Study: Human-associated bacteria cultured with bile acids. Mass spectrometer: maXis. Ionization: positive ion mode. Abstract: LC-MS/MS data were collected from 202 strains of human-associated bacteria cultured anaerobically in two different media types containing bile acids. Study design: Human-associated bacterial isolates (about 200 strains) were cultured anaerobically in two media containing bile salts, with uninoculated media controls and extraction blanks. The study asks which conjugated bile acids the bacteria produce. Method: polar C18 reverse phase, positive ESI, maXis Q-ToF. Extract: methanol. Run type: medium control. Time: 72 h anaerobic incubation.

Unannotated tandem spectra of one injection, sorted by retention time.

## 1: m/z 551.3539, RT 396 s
strong (>30%): 551.3602
medium (5-30%): 128.9529 377.1906 548.4777
weak (<5%): 160.9117 188.0640 295.9591 426.0782 505.2569 548.3834

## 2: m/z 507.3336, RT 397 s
strong (>30%): 507.3286
medium (5-30%): 144.0450 172.9574 223.1037 266.9512 283.2536 381.1814 465.0352 471.1113 505.3817

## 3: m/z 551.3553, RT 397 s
strong (>30%): 551.3588
medium (5-30%): 142.0588 184.8950 333.1778 421.2869 507.9711 549.2608
weak (<5%): 271.1519 282.8921 298.3441

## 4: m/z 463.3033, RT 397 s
strong (>30%): 463.3012
medium (5-30%): 83.0607 123.0425 202.9809 319.1655 337.1584 338.1579
weak (<5%): 299.0607 345.2297 422.1922

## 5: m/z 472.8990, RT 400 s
strong (>30%): 200.9550
medium (5-30%): 184.8872 191.0733 201.9502 228.1281 315.8392 335.1640 343.2263 446.2030 471.3459

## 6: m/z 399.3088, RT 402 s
strong (>30%): 399.3079
medium (5-30%): 128.9538 184.8846 192.1087 283.2623 338.3351 397.2888
weak (<5%): 90.9757 109.1026 343.2269

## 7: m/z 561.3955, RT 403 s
strong (>30%): 561.3942
medium (5-30%): 148.0422 176.0642 195.1022 216.9685 346.7312 405.2206 479.2058 494.2800 498.1921

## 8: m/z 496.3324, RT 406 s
strong (>30%): 90.9767 158.9636 226.9517 496.3252
medium (5-30%): 189.1599 314.3448 411.2583 493.2337 494.2567 494.3196

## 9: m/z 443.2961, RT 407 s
strong (>30%): 91.0636 101.0592 115.0016 185.1637 230.8914 263.1649 302.8641 441.2968 441.4196 443.2965

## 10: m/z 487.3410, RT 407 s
strong (>30%): 80.9478 90.9781 128.9514 217.1043 281.1936 283.2621 389.1544 438.2722 442.9744 485.0999

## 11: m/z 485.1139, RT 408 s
strong (>30%): 90.9792 228.2340 437.2682 485.1071
medium (5-30%): 86.0924 140.0727 168.8962 437.2258 453.2869 483.3252

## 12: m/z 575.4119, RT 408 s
strong (>30%): 575.4182
medium (5-30%): 135.0862 138.9809 163.1481 200.9459 331.1607 385.1457 390.9387 437.2763 573.4110

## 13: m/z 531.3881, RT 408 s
strong (>30%): 200.9507 531.3835
medium (5-30%): 83.0842 113.0698 122.0872 184.8931 192.9258 230.1626 257.2260 283.2633

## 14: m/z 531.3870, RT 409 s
strong (>30%): 283.2625 531.3867
medium (5-30%): 128.9533 158.9655 184.8876 190.9303 200.9507 284.2671 284.3326 488.2552

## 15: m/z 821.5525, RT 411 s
strong (>30%): 821.5546
medium (5-30%): 90.0673 184.0746 229.0773 285.3503 310.9283 369.1933 420.8838 589.2355 636.1183

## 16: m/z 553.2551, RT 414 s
strong (>30%): 550.6306 551.6311 553.2587
medium (5-30%): 90.9774 226.9508 419.1880
weak (<5%): 200.9561 420.1941 437.2941 551.3495

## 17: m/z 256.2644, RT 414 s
strong (>30%): 83.0837 88.0748 163.1488 198.0571 209.0785 212.2346 226.1772 238.1295 239.1042 254.2495

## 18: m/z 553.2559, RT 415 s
strong (>30%): 550.6274 553.2579
medium (5-30%): 90.9773 419.1833 551.6346
weak (<5%): 148.0372 216.9258 300.2858 350.9201 466.2567

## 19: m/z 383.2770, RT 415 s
strong (>30%): 383.2745
medium (5-30%): 96.0189 128.9540 129.0565 211.1997 255.1452 295.1239 315.1555 323.1597
weak (<5%): 245.0449

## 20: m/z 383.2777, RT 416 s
strong (>30%): 383.2767
medium (5-30%): 83.0848 91.0575 184.8921 222.1512 227.9577 249.9742 301.2118 326.1858 342.0645

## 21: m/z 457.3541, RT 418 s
strong (>30%): 457.3476
medium (5-30%): 184.8903 185.8890 218.9191 252.8599 260.9372 270.8786 439.2491 454.4555 455.3467

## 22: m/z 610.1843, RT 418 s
strong (>30%): 200.9530 221.0843 239.0948 285.0106 299.0618 355.0707
medium (5-30%): 167.0562 267.0000 281.0516 356.0697

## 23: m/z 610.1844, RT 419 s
strong (>30%): 200.9526 239.0961 285.0086 299.0641 355.0708 356.0729 357.0676
medium (5-30%): 149.0457 167.0573 281.0516

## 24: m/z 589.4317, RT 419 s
strong (>30%): 252.8770 589.4275
medium (5-30%): 90.9771 167.0621 178.0090 179.0964 184.8898 193.0115 250.1755 474.2902

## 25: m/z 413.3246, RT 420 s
strong (>30%): 413.3230
medium (5-30%): 85.1004 104.9925 119.0862 123.0416 151.0229 197.0753 213.0111 342.1745 371.1659

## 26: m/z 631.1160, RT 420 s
strong (>30%): 158.9673 226.9534
medium (5-30%): 90.9768 220.9403 223.0689 247.0585 292.9725 337.1657 341.0126 425.1348

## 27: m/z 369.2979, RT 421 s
strong (>30%): 369.2978
medium (5-30%): 80.9475 86.0943 90.9784 184.8863 202.8993 250.1092 285.0146 310.3059 327.1857

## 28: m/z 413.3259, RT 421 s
strong (>30%): 413.3232
medium (5-30%): 119.0846 140.0748 267.2328 330.1356 352.2654 372.1665
weak (<5%): 116.0540 297.2592 369.3138

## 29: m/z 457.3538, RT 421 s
strong (>30%): 457.3517
medium (5-30%): 437.2245 455.3514
weak (<5%): 133.0264 181.0855 184.8886 206.8915 316.1609 331.1609 455.4330

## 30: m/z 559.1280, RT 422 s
strong (>30%): 559.1277
medium (5-30%): 80.9475 90.9754 158.0624 158.9612 177.0323 200.9527 216.9202 226.9515 311.2942

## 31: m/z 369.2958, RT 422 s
strong (>30%): 369.2981
medium (5-30%): 164.9340 169.0319 184.8917 185.8890 225.0342 252.8750 282.0610 283.0241 299.0574
